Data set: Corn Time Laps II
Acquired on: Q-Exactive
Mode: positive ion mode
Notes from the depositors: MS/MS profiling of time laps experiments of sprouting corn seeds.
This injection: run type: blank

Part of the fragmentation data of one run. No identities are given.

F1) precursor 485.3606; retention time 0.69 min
184.1697 100
485.3596 47
84.0811 14

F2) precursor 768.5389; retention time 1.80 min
184.1696 100
768.5387 56
84.0810 31
285.1807 16
467.3499 15
385.2699 8
302.1937 5
166.1591 5
202.1070 5

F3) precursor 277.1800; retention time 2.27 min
172.0968 100
87.0442 42
158.0814 20
274.7416 4

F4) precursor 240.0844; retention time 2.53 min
172.0970 100
87.0443 69
158.0813 26
240.0830 14
215.9578 4

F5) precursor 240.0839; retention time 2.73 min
172.0970 100
87.0441 89
158.0812 36
240.0842 23

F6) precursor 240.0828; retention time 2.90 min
172.0968 100
87.0441 74
158.0809 34
240.0839 19
86.0601 5

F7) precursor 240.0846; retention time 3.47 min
172.0968 100
87.0441 73
158.0811 27
240.0842 14

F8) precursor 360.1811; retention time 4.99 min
149.0598 100
150.0633 62
105.0335 20
106.0369 7
193.0424 4

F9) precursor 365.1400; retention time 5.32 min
365.1357 100
171.0649 18
153.0548 7
227.1272 6
281.2208 5
243.0984 4
131.9494 3
322.1269 3

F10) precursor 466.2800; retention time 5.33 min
406.2569 100
466.2783 75
272.1491 63
384.2734 41
337.2729 37
212.1283 36
169.0261 32
294.1323 27
112.9996 12
230.1384 11
95.0852 10

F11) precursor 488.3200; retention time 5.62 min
183.0653 100
137.0597 32
165.0548 31
239.1282 8
93.0700 7
243.0861 6
121.0646 6
299.1485 5
225.0760 5
147.0442 5

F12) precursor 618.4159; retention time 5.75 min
239.0915 100
446.2529 40
257.1011 26
313.1632 26
193.0855 26
221.0816 24
558.3798 19
335.2180 11
211.0965 11
334.1246 7
248.1269 6
294.1322 6
305.1391 5
95.0856 5
369.2239 5
295.1548 5
175.0749 4

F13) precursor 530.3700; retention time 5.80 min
211.0601 100
193.0495 40
185.0814 39
267.1225 31
186.0845 18
285.1335 7
165.0544 7
483.7869 6
299.1266 6
271.1592 5
170.1764 5
316.1351 5
89.0594 5
146.1621 5

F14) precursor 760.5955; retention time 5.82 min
184.0733 100
86.0965 11
124.9996 4

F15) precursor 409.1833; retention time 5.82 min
172.1154 100
116.0528 75
204.0875 20

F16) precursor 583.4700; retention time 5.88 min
254.1387 100
236.1285 61
89.0596 32
583.4694 9
366.2642 8
190.1219 7
209.1186 6
364.7573 6
208.1343 6
538.5278 6
237.7471 5
201.0522 5
225.2211 5
163.1112 5
113.0329 5

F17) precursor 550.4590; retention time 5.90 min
219.1855 100
263.1749 94
291.1696 67
309.1800 34
236.1646 30
218.1540 29
264.1595 29
164.1065 11
190.1593 10
235.1804 9
217.1704 7
365.6654 6
234.1473 5
487.4505 5
436.1647 5
89.0594 5
397.9957 5
368.8333 5
136.0764 4
333.2834 4
199.2053 4
77.8997 4

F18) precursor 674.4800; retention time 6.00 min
239.0915 100
257.1016 46
221.0811 35
193.0863 34
313.1635 25
211.0962 11
421.2556 9
294.1324 9
195.1012 8
335.2187 8
175.0754 8
369.2296 8
165.0912 4

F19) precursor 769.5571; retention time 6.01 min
334.1645 100
352.1754 83
288.1591 43
306.1692 32
408.2377 31
316.1543 25
260.1640 23
270.1484 23
242.1541 22
195.0027 13
243.1380 9
298.1421 9
261.1481 8
244.1698 6

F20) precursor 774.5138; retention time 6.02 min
774.5127 100
714.4918 16
288.1591 12
260.1648 10
334.1657 10
270.1496 9
242.1540 9
542.3463 8
316.1541 7
306.1699 4
297.1338 4
243.1380 4
352.1744 3
602.3688 3
215.1429 3
430.2239 3
205.1231 2
380.2039 2
157.0082 2

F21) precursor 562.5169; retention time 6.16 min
562.5166 100
363.1730 31
307.1086 24
251.0474 14
419.2313 8
475.2964 7
306.2779 5
471.0502 5
90.9762 4

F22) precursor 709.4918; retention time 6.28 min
641.5121 100
134.9815 35
597.4853 29
366.7338 5
90.9765 5
84.0934 4

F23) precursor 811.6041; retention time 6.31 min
362.1599 100
380.1704 83
436.2349 42
298.1431 35
288.1591 32
316.1540 30
338.1596 26
290.1734 23
334.1638 13
320.1515 12
344.1483 12
270.1493 11
244.1701 10
242.1537 8
243.1374 8
318.1716 8
272.1658 7
688.7798 7
104.0956 7
246.3060 6
244.1265 6
85.0488 5
75.0595 5

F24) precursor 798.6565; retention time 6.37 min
262.2527 100
600.5677 14
618.5809 12
94.0655 6
250.2536 4

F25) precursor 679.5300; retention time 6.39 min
335.1963 100
465.3318 88
391.2587 77
279.1337 65
549.3137 49
493.2516 42
661.4362 35
353.2073 34
521.3953 32
605.3730 28
679.5200 26
595.4662 26
409.2686 22
233.1280 21
437.1877 12
205.1332 11
251.1387 10
279.2053 10
297.1426 8
381.1235 7
495.2711 6
156.9778 5
435.0491 5

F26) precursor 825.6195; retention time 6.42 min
334.1643 100
352.1754 48
288.1588 34
306.1681 33
260.1639 25
316.1549 18
270.1482 14
242.1544 7
464.2948 5
546.3376 4

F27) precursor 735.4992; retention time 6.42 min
735.4988 100
221.0814 45
193.0862 32
239.0916 27
257.1006 14
683.9464 8
623.4993 8
385.3444 7
79.0538 5

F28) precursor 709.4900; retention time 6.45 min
641.5103 100
134.9816 29
597.4841 23
575.5164 7
372.4384 6
495.2599 6
443.3796 6
194.8870 5

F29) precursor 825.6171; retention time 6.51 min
352.1768 100
334.1646 99
260.1646 21
288.1585 21
242.1543 14
243.1388 11
270.1479 10
306.1721 10
289.1408 8
536.9051 7
316.1534 7
154.0057 6
311.6978 6
94.1141 5
234.1506 5

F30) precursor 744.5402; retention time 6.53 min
744.5375 100
684.5154 14
572.3916 14
308.1487 10
244.1329 10
460.2669 9
632.4108 5
253.1068 4
262.1446 4
216.1388 4
234.1465 3
715.7793 3
338.1337 2
226.0241 2
424.2621 2
280.1515 2

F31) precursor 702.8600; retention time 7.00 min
226.9514 100
158.9642 48
90.9766 35
362.9266 18
226.9719 6

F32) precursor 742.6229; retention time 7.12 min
241.0708 100
169.0501 35
195.0649 24
197.0808 23
151.0752 22
223.0596 11
259.0809 9
395.3674 7
169.0864 6
214.8911 6
402.6711 5

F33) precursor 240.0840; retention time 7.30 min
172.0968 100
87.0441 66
158.0812 27
240.0838 14

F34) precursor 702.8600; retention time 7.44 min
226.9516 100
90.9766 53
158.9641 45
362.9255 18
430.9182 5

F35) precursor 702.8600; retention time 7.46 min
226.9516 100
158.9642 62
90.9768 37
362.9258 12
294.9406 4

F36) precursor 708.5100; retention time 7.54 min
495.2658 100
439.2031 53
607.3908 51
551.3282 49
663.4542 37
383.1396 28
327.0783 7
685.0807 5

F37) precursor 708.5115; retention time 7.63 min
495.2657 100
607.3913 56
439.2032 54
551.3279 54
663.4543 44
383.1410 28
327.0779 12

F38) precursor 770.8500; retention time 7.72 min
226.9515 100
158.9642 41
195.0031 36
90.9766 28
362.9263 25
430.9163 12
184.0731 7
629.5541 5

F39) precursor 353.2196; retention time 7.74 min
230.1400 100
148.0869 16
124.0869 14
